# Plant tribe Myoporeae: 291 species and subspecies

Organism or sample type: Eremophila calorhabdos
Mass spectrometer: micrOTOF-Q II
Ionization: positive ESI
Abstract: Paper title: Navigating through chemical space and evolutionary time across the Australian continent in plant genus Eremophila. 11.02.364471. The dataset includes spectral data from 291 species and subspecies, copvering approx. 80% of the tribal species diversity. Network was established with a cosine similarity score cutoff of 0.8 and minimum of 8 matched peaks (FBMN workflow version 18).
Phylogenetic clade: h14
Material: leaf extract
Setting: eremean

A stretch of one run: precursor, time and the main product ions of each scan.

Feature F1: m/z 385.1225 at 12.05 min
* 135.044, 100
* 149.026, 16
* 136.048, 13
* 165.056, 13
* 174.068, 10
* 189.087, 9
* 173.061, 9
* 179.034, 8
* 151.078, 7
* 201.088, 7
* 177.091, 6
* 353.106, 6
* 175.070, 5
* 233.081, 5
* 245.072, 5
* 283.094, 4
* 219.066, 4
* 189.056, 4
* 151.036, 4
* 150.032, 3
* 268.072, 3
* 383.113, 3
* 292.109, 3
* 383.160, 3

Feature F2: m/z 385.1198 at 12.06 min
* 135.044, 100
* 165.056, 17
* 149.024, 12
* 151.077, 10
* 189.094, 9
* 136.048, 8
* 201.088, 7
* 177.093, 7
* 175.072, 6
* 283.096, 6
* 173.061, 6
* 179.031, 6
* 233.082, 5
* 174.067, 5
* 219.059, 3
* 215.072, 3
* 245.079, 3

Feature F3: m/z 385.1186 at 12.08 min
* 135.044, 100
* 189.092, 15
* 151.076, 15
* 165.055, 13
* 201.092, 11
* 177.091, 11
* 136.049, 11
* 174.065, 10
* 149.023, 9
* 233.081, 6
* 173.065, 5
* 219.066, 4
* 179.034, 4
* 283.095, 3
* 217.047, 3
* 143.047, 3
* 137.053, 3

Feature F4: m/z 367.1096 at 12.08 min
* 135.045, 100
* 149.027, 30
* 201.091, 22
* 151.077, 22
* 245.076, 14
* 202.093, 9
* 308.102, 8
* 136.044, 7
* 97.029, 7
* 351.088, 7
* 306.127, 6
* 309.138, 6
* 292.095, 6
* 173.061, 6
* 161.057, 6
* 274.107, 5
* 293.117, 5
* 352.104, 5

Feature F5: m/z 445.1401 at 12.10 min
* 149.024, 100
* 369.128, 28
* 181.085, 27
* 233.120, 21
* 201.055, 20
* 338.114, 17
* 202.101, 15
* 219.103, 13
* 195.063, 12
* 81.034, 11
* 370.145, 11
* 135.045, 10
* 191.110, 10
* 339.121, 8
* 150.022, 6
* 182.087, 6
* 192.106, 6
* 381.137, 6
* 382.133, 6
* 328.093, 6
* 166.061, 5
* 363.113, 5
* 399.151, 5
* 307.091, 5
* 203.085, 5
* 351.110, 4
* 239.100, 4
* 247.100, 4
* 323.130, 4
* 145.060, 4
* 309.105, 4
* 234.131, 4
* 350.126, 4
* 353.164, 4
* 231.061, 4
* 213.069, 4

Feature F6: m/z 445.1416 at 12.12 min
* 149.023, 100
* 233.116, 35
* 181.086, 33
* 369.134, 24
* 201.054, 21
* 202.095, 20
* 135.044, 19
* 338.115, 16
* 195.062, 15
* 191.107, 15
* 219.100, 13
* 203.068, 12
* 381.149, 9
* 150.027, 8
* 350.115, 8
* 81.036, 7
* 370.133, 6
* 177.089, 6
* 363.118, 6
* 339.111, 6
* 179.030, 5
* 205.089, 5
* 247.084, 5
* 166.060, 5
* 192.106, 5
* 151.037, 5
* 220.102, 5
* 202.063, 4
* 182.091, 4
* 322.123, 4
* 328.093, 4
* 231.086, 4
* 427.140, 4
* 175.072, 3
* 218.092, 3
* 349.159, 3

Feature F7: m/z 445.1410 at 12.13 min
* 149.023, 100
* 181.086, 24
* 233.118, 18
* 369.128, 18
* 202.097, 17
* 338.117, 17
* 201.053, 17
* 191.110, 14
* 195.064, 14
* 135.044, 13
* 150.024, 9
* 219.100, 9
* 370.134, 8
* 81.032, 6
* 213.053, 5
* 339.120, 5
* 205.088, 5
* 231.068, 5
* 350.123, 5
* 203.070, 5
* 203.099, 5
* 234.123, 5
* 351.109, 5
* 175.078, 4
* 363.128, 4
* 337.109, 4
* 354.109, 3
* 427.151, 3
* 399.115, 3
* 192.110, 3

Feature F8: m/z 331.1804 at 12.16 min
* 257.117, 100
* 213.125, 61
* 239.107, 35
* 275.128, 31
* 258.120, 28
* 215.072, 19
* 171.080, 14
* 159.079, 14
* 211.116, 9
* 157.070, 9
* 276.122, 8
* 214.139, 8
* 203.076, 7
* 240.123, 7
* 198.101, 6
* 185.093, 6
* 199.108, 5
* 201.057, 5
* 227.143, 5
* 131.081, 5
* 315.202, 5
* 185.061, 5
* 177.051, 4
* 267.169, 4
* 165.080, 4
* 259.126, 4
* 204.080, 4
* 133.099, 3
* 141.077, 3
* 231.107, 3
* 225.094, 3
* 149.019, 3

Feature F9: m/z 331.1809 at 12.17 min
* 257.117, 100
* 213.127, 65
* 275.128, 37
* 239.108, 35
* 171.083, 20
* 258.122, 20
* 215.070, 17
* 211.114, 9
* 214.132, 8
* 276.133, 8
* 159.082, 6
* 216.072, 6
* 227.144, 6
* 185.095, 5
* 198.105, 5
* 172.083, 5
* 201.052, 5
* 229.086, 4
* 157.064, 4
* 203.064, 4
* 240.112, 4

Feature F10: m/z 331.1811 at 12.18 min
* 257.117, 100
* 213.128, 62
* 275.127, 47
* 239.107, 30
* 171.081, 19
* 258.117, 18
* 215.068, 14
* 214.131, 11
* 276.133, 7
* 211.111, 7
* 157.067, 6
* 240.112, 5
* 185.098, 4
* 201.053, 4
* 185.128, 4

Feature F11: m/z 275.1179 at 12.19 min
* 171.083, 100
* 239.108, 62
* 213.127, 58
* 215.070, 31
* 211.111, 29
* 157.068, 21
* 185.096, 20
* 214.128, 15
* 201.054, 15
* 257.120, 15
* 184.090, 14
* 172.082, 13
* 183.079, 13
* 195.119, 11
* 198.101, 10
* 143.084, 9
* 169.070, 8
* 158.076, 8
* 183.116, 7
* 167.093, 7
* 81.073, 7
* 169.100, 6
* 186.157, 6
* 184.054, 6
* 199.115, 6
* 196.087, 6
* 211.072, 6
* 225.059, 6
* 239.181, 6
* 159.081, 6
* 180.091, 6
* 141.064, 5
* 155.079, 5

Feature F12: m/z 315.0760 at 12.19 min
* 300.062, 100
* 301.069, 11
* 272.074, 10
* 295.169, 7
* 212.112, 6
* 83.049, 5
* 273.073, 5
* 211.114, 5
* 267.177, 5
* 278.174, 4
* 296.179, 4
* 302.060, 3

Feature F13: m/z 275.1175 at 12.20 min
* 171.081, 100
* 239.105, 77
* 213.129, 75
* 157.064, 44
* 172.084, 28
* 198.108, 28
* 215.070, 27
* 201.055, 25
* 257.117, 25
* 185.094, 24
* 212.118, 22
* 211.113, 20
* 184.096, 18
* 158.070, 17
* 183.078, 14
* 240.113, 13
* 183.110, 13
* 197.095, 12
* 214.128, 11
* 197.064, 10
* 159.084, 10
* 185.140, 9
* 155.080, 9
* 169.066, 9
* 143.086, 8
* 223.121, 8
* 196.086, 7
* 168.088, 7
* 141.072, 6
* 224.106, 6
* 201.106, 6
* 195.120, 6
* 216.069, 6
* 142.080, 6
* 181.101, 6
* 229.138, 6

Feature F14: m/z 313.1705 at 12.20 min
* 300.061, 100
* 211.117, 39
* 295.167, 38
* 83.050, 30
* 267.172, 19
* 253.128, 16
* 193.097, 13
* 239.104, 11
* 272.066, 10
* 197.095, 9
* 225.119, 8
* 212.117, 8
* 109.106, 8
* 280.134, 7
* 239.146, 7
* 254.139, 7
* 133.083, 6
* 200.146, 5
* 268.189, 5

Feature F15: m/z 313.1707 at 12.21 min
* 300.063, 100
* 211.112, 99
* 83.048, 95
* 295.167, 80
* 267.172, 54
* 253.121, 34
* 280.148, 27
* 296.168, 24
* 271.125, 21
* 277.154, 19
* 193.100, 17
* 239.108, 16
* 212.119, 15
* 197.158, 14
* 226.125, 14
* 272.099, 12
* 81.082, 11
* 183.083, 11
* 237.134, 11
* 241.199, 11
* 229.123, 10
* 212.192, 10
* 301.064, 10
* 211.072, 9
* 223.111, 9
* 227.104, 9
* 285.195, 9
* 225.134, 9
* 262.132, 9
* 143.100, 9
* 240.125, 8

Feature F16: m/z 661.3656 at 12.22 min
* 275.126, 100
* 331.192, 90
* 276.134, 24
* 332.187, 17
* 313.176, 14
* 257.114, 4
* 277.122, 3

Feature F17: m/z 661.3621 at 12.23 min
* 275.129, 100
* 331.192, 64
* 276.134, 32
* 332.200, 15
* 313.178, 11
* 285.161, 5
* 369.122, 5
* 213.124, 4
* 191.151, 4
* 257.106, 4

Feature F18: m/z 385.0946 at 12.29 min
* 135.044, 100
* 189.092, 97
* 151.074, 92
* 149.023, 85
* 174.069, 51
* 136.048, 40
* 215.067, 36
* 173.059, 33
* 233.079, 25
* 165.057, 22
* 219.064, 18
* 283.096, 17
* 217.059, 17
* 179.037, 17
* 201.099, 14
* 190.096, 12
* 187.041, 11
* 309.111, 11
* 137.059, 11
* 353.132, 11
* 158.070, 10
* 177.088, 9
* 167.072, 9
* 185.057, 9
* 201.066, 9
* 161.054, 8
* 150.023, 8
* 143.044, 8
* 175.080, 8
* 199.037, 8
* 151.034, 7
* 145.061, 7
* 152.080, 7
* 383.150, 7
* 218.053, 7
* 268.083, 7

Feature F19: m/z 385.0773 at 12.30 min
* 135.044, 100
* 149.023, 66
* 151.076, 53
* 189.090, 40
* 174.065, 28
* 233.083, 23
* 173.061, 21
* 165.058, 16
* 189.057, 15
* 137.056, 12
* 136.050, 12
* 283.115, 10
* 203.076, 10
* 219.065, 10
* 201.099, 9
* 217.045, 9
* 354.105, 8
* 179.044, 8
* 201.054, 8
* 202.062, 8
* 150.026, 7
* 152.077, 7
* 353.107, 7
* 81.036, 7
* 158.069, 7
* 175.067, 7
* 383.111, 7
* 215.074, 6
* 190.129, 6
* 265.117, 6
* 199.048, 5
* 355.102, 5
* 167.067, 5
* 161.056, 5
* 187.044, 5
* 234.086, 5

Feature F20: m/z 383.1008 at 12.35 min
* 149.024, 100
* 165.054, 97
* 135.044, 91
* 189.054, 49
* 219.065, 25
* 147.042, 22
* 143.048, 19
* 179.033, 15
* 173.056, 14
* 151.078, 11
* 347.097, 11
* 383.106, 9
* 166.056, 9
* 201.059, 7
* 353.106, 6
* 159.042, 6
* 163.042, 6
* 121.030, 6
* 348.112, 6
* 167.072, 5
* 233.078, 5
* 136.048, 5
* 174.072, 5
* 307.097, 5
* 150.025, 5
* 79.051, 4
* 203.073, 4
* 348.070, 4
* 190.108, 4
* 97.026, 4
* 161.065, 4
* 365.099, 3

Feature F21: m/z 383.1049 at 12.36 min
* 165.056, 100
* 135.044, 74
* 149.023, 70
* 189.056, 54
* 219.063, 20
* 143.050, 17
* 353.100, 12
* 173.061, 11
* 150.027, 9
* 136.047, 9
* 166.061, 8
* 159.041, 8
* 179.036, 8
* 147.048, 7
* 201.057, 5
* 190.056, 5
* 151.072, 4
* 233.083, 4
* 335.080, 4
* 347.103, 4
* 97.026, 4
* 137.060, 4
* 107.049, 4
* 203.066, 4
* 133.064, 3
* 161.067, 3
* 267.077, 3
* 287.078, 3
* 231.082, 3
* 159.080, 3

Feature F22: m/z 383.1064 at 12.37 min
* 135.045, 100
* 165.055, 86
* 149.022, 71
* 189.057, 54
* 219.062, 29
* 147.044, 20
* 143.054, 15
* 173.062, 14
* 179.040, 13
* 136.049, 11
* 353.092, 9
* 166.062, 8
* 347.092, 7
* 150.027, 7
* 137.057, 7
* 201.055, 6
* 175.069, 5
* 177.050, 5
* 190.061, 5
* 147.090, 5
* 115.057, 5
* 217.089, 5
* 161.057, 5
* 151.039, 4
* 307.128, 4
* 135.111, 4
* 159.045, 4
* 355.103, 4
* 365.141, 4
* 149.115, 4
* 365.092, 4
* 237.094, 4
* 233.078, 3
* 316.073, 3

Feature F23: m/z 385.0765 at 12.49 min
* 149.024, 100
* 217.050, 55
* 135.045, 41
* 189.052, 15
* 150.029, 13
* 219.068, 12
* 165.053, 11
* 159.046, 9
* 151.073, 8
* 218.054, 8
* 353.102, 6
* 137.069, 5
* 187.041, 5
* 131.046, 5
* 136.050, 5
* 147.048, 4
* 203.070, 4
* 339.170, 4
* 203.098, 4
* 175.167, 4
* 173.058, 4
* 179.036, 4
* 161.055, 4
* 188.049, 3
* 97.023, 3
* 383.108, 3
* 190.056, 3
* 167.072, 3

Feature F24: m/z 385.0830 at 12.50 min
* 149.024, 100
* 217.051, 38
* 135.044, 34
* 189.058, 11
* 150.026, 9
* 218.056, 8
* 187.036, 7
* 136.049, 5
* 161.059, 5
* 219.062, 5
* 353.096, 5
* 201.055, 5
* 339.096, 4
* 131.048, 4
* 179.034, 4
* 165.054, 4

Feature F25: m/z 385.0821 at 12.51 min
* 149.023, 100
* 217.050, 49
* 135.043, 26
* 189.056, 18
* 150.025, 12
* 165.056, 8
* 187.041, 7
* 179.033, 7
* 219.064, 6
* 218.050, 6
* 136.051, 5
* 173.061, 5
* 203.069, 4
* 174.060, 4
* 190.055, 3
* 151.039, 3
* 339.083, 3

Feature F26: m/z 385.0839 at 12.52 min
* 149.024, 100
* 217.048, 48
* 135.045, 20
* 189.056, 12
* 219.065, 7
* 187.035, 7
* 179.028, 6
* 218.052, 6
* 136.049, 6
* 150.027, 6
* 165.056, 6
* 159.046, 4
* 131.047, 4
* 203.070, 3
* 339.078, 3
* 161.059, 3
* 353.099, 3

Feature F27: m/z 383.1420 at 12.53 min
* 149.024, 100
* 135.043, 81
* 217.048, 60
* 165.055, 27
* 189.053, 18
* 179.033, 16
* 136.047, 9
* 353.108, 8
* 187.034, 8
* 339.087, 8
* 159.043, 7
* 117.070, 7
* 161.055, 7
* 218.052, 6
* 151.076, 5
* 203.065, 5
* 365.146, 5
* 150.030, 4
* 306.098, 4
* 217.121, 4
* 201.051, 4
* 312.091, 4
* 313.107, 4
* 263.090, 4
* 219.063, 4
* 215.072, 4
* 334.155, 4
* 151.044, 4
* 167.070, 4
* 187.082, 3
* 202.093, 3
* 247.083, 3
* 366.110, 3
* 220.165, 3
* 232.086, 3
* 325.064, 3

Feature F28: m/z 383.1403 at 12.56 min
* 135.044, 100
* 149.024, 93
* 217.049, 42
* 165.057, 21
* 179.037, 19
* 189.055, 15
* 203.076, 9
* 136.049, 8
* 354.106, 8
* 218.047, 7
* 187.038, 7
* 131.052, 7
* 151.070, 7
* 205.087, 6
* 312.103, 6
* 335.086, 6
* 249.092, 6
* 339.091, 6
* 353.143, 6
* 159.041, 5
* 353.101, 5
* 207.095, 5
* 295.294, 5
* 166.055, 5
* 309.077, 5
* 203.117, 5
* 215.072, 5
* 231.129, 5
* 304.171, 5

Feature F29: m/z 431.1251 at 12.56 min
* 149.022, 100
* 217.051, 64
* 195.065, 50
* 165.053, 33
* 150.028, 16
* 235.119, 14
* 219.102, 13
* 218.050, 12
* 263.094, 11
* 313.173, 10
* 264.096, 8
* 181.085, 8
* 189.054, 8
* 247.060, 7
* 151.046, 7
* 179.037, 7
* 187.039, 7
* 293.103, 7
* 402.136, 7
* 354.105, 7
* 65.043, 7
* 182.053, 6
* 385.107, 6
* 325.119, 6
* 183.082, 6
* 233.080, 6
* 151.084, 5
* 301.127, 5

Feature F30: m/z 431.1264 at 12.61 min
* 247.061, 100
* 293.099, 67
* 189.052, 53
* 235.095, 46
* 149.026, 44
* 195.067, 44
* 151.038, 34
* 217.046, 18
* 197.079, 15
* 219.098, 14
* 313.173, 12
* 294.105, 12
* 233.038, 11
* 248.059, 11
* 220.097, 10
* 181.086, 10
* 205.061, 10
* 176.096, 8
* 161.056, 8
* 229.042, 7
* 251.089, 7
* 152.040, 7
* 165.053, 7
* 236.098, 7
* 263.096, 6
* 131.050, 6
* 401.114, 6
* 331.185, 6
* 175.069, 6
* 159.039, 6
* 204.077, 5
* 218.056, 5
* 187.046, 5
* 199.065, 5
* 294.156, 5
* 135.045, 5

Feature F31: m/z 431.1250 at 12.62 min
* 247.059, 100
* 293.103, 94
* 189.055, 41
* 235.095, 41
* 195.067, 38
* 149.023, 34
* 151.039, 25
* 197.080, 20
* 294.101, 20
* 233.045, 13
* 248.068, 11
* 217.048, 11
* 235.149, 10
* 236.101, 9
* 181.088, 9
* 182.057, 8
* 207.100, 8
* 219.099, 8
* 159.043, 7
* 196.064, 6
* 153.057, 6
* 204.078, 5
* 199.041, 5
* 205.083, 5
* 190.057, 5
* 263.092, 5
* 139.034, 4
* 176.085, 4
* 188.098, 4
* 198.087, 4
* 203.064, 4
* 220.065, 4
* 331.186, 3
* 162.070, 3
* 175.043, 3

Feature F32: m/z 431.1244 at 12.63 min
* 247.061, 100
* 293.102, 90
* 189.056, 46
* 235.099, 43
* 149.022, 37
* 151.036, 28
* 195.065, 23
* 294.102, 21
* 197.082, 14
* 248.063, 14
* 190.059, 12
* 217.050, 11
* 233.044, 8
* 181.082, 7
* 176.082, 6
* 131.048, 6
* 161.056, 6
* 313.180, 6
* 263.093, 6
* 185.082, 6
* 204.076, 6
* 218.050, 5
* 159.037, 5
* 236.097, 5
* 196.078, 5
* 205.048, 5
* 208.110, 4
* 207.104, 4
* 150.028, 4
* 175.071, 4
* 173.062, 4
* 152.038, 4
* 175.035, 4
* 205.082, 4
* 249.062, 4
* 182.054, 4

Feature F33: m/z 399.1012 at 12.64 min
* 149.022, 100
* 181.085, 47
* 135.043, 34
* 201.051, 14
* 150.025, 13
* 157.062, 11
* 165.056, 11
* 143.046, 9
* 179.034, 8
* 195.066, 7
* 231.061, 7
* 305.096, 7
* 173.065, 6
* 172.043, 6
* 151.031, 5
* 295.131, 5
* 133.039, 5
* 151.078, 5
* 218.045, 5
* 265.099, 5
* 277.083, 5
* 369.153, 5

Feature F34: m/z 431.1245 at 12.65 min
* 247.061, 100
* 293.102, 97
* 189.054, 50
* 235.095, 48
* 151.038, 33
* 149.023, 30
* 195.066, 28
* 197.082, 22
* 248.061, 17
* 294.106, 13
* 233.043, 12
* 190.059, 9
* 207.102, 7
* 217.045, 7
* 263.105, 7
* 185.081, 7
* 175.047, 6
* 236.097, 6
* 182.058, 6
* 196.066, 5
* 181.085, 4
* 204.078, 4
* 150.023, 4
* 201.058, 4
* 205.052, 4
* 199.041, 4
* 229.047, 4
* 176.083, 3
* 152.044, 3
* 205.082, 3
* 131.049, 3
* 279.071, 3
* 275.070, 3

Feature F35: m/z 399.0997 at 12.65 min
* 149.024, 100
* 135.045, 44
* 157.065, 26
* 181.086, 16
* 201.053, 13
* 187.076, 11
* 150.026, 11
* 81.033, 8
* 203.064, 8
* 129.070, 7
* 305.082, 6
* 317.084, 6
* 136.055, 6
* 277.085, 5
* 165.054, 5
* 179.029, 5
* 324.081, 5
* 293.092, 4
* 335.082, 4
* 323.116, 4
* 277.124, 4
* 163.037, 4
* 217.047, 4
* 121.029, 4
* 257.109, 4
* 295.096, 4
* 195.061, 3
* 213.063, 3
* 219.090, 3
* 158.070, 3
* 259.110, 3
* 151.034, 3
* 202.071, 3
* 369.174, 3

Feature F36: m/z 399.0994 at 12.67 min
* 149.023, 100
* 135.043, 35
* 157.066, 18
* 181.084, 13
* 150.027, 9
* 187.077, 9
* 317.081, 7
* 323.089, 6
* 201.057, 6
* 173.060, 5
* 203.072, 5
* 305.078, 5
* 277.082, 5
* 81.034, 5
* 335.087, 4
* 136.048, 3
* 129.070, 3
* 259.080, 3

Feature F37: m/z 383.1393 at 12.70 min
* 135.044, 100
* 149.023, 18
* 338.106, 14
* 179.039, 13
* 365.123, 13
* 165.056, 13
* 307.096, 9
* 319.095, 8
* 181.083, 8
* 231.101, 7
* 261.118, 7
* 203.106, 6
* 383.141, 6
* 322.114, 6
* 353.099, 6
* 167.074, 5
* 136.049, 5
* 309.102, 5
* 339.136, 5
* 219.104, 5
* 335.125, 5
* 173.055, 5
* 337.078, 5
* 305.061, 5
* 137.053, 4
* 308.088, 4
* 365.203, 4
* 201.091, 4
* 202.097, 4
* 206.082, 4
* 292.183, 4

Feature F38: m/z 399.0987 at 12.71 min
* 149.023, 100
* 135.044, 80
* 181.086, 26
* 173.060, 25
* 219.101, 19
* 157.065, 16
* 187.076, 13
* 185.060, 8
* 231.102, 8
* 150.025, 8
* 201.057, 8
* 203.067, 7
* 81.033, 6
* 305.082, 6
* 261.114, 6
* 151.036, 6
* 323.091, 5
* 233.117, 5
* 353.137, 5
* 129.070, 5
* 204.079, 4
* 136.049, 4
* 335.105, 4
* 143.049, 4
* 317.081, 4
* 188.080, 4
* 322.112, 4
* 307.092, 4
* 145.065, 4
* 207.102, 3
* 338.113, 3
* 312.098, 3
* 202.096, 3
* 334.122, 3
* 277.088, 3
* 205.086, 3

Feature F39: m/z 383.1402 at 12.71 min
* 135.044, 100
* 149.022, 21
* 322.115, 20
* 334.120, 19
* 179.032, 18
* 231.097, 17
* 338.114, 17
* 365.137, 15
* 312.093, 13
* 261.107, 12
* 383.143, 11
* 165.058, 11
* 307.127, 9
* 319.093, 9
* 353.133, 9
* 143.063, 9
* 339.109, 9
* 218.092, 8
* 308.103, 8
* 187.075, 7
* 136.047, 7
* 181.097, 7
* 131.050, 7
* 185.064, 7
* 233.114, 7
* 282.082, 6
* 173.064, 6
* 137.052, 6
* 323.084, 6
* 334.080, 6
* 219.098, 6
* 167.070, 6
* 323.132, 6
* 182.099, 5
* 320.091, 5
* 313.098, 5

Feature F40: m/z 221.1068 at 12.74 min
* 159.081, 100
* 172.089, 86
* 203.105, 61
* 188.081, 57
* 173.058, 49
* 145.066, 48
* 146.070, 44
* 177.091, 32
* 129.070, 32
* 173.091, 23
* 117.068, 22
* 158.071, 20
* 157.066, 19
* 189.084, 19
* 160.082, 17
* 115.054, 15
* 204.106, 14
* 204.078, 13
* 128.062, 13
* 175.070, 11
* 91.058, 11
* 141.069, 11
* 131.049, 10
* 174.063, 10
* 187.071, 10
* 189.059, 10
* 176.083, 10
* 143.085, 9
* 151.075, 9
* 156.055, 8
* 161.061, 8
* 144.060, 8
* 147.074, 8
* 95.089, 8
* 143.048, 7
* 159.144, 6
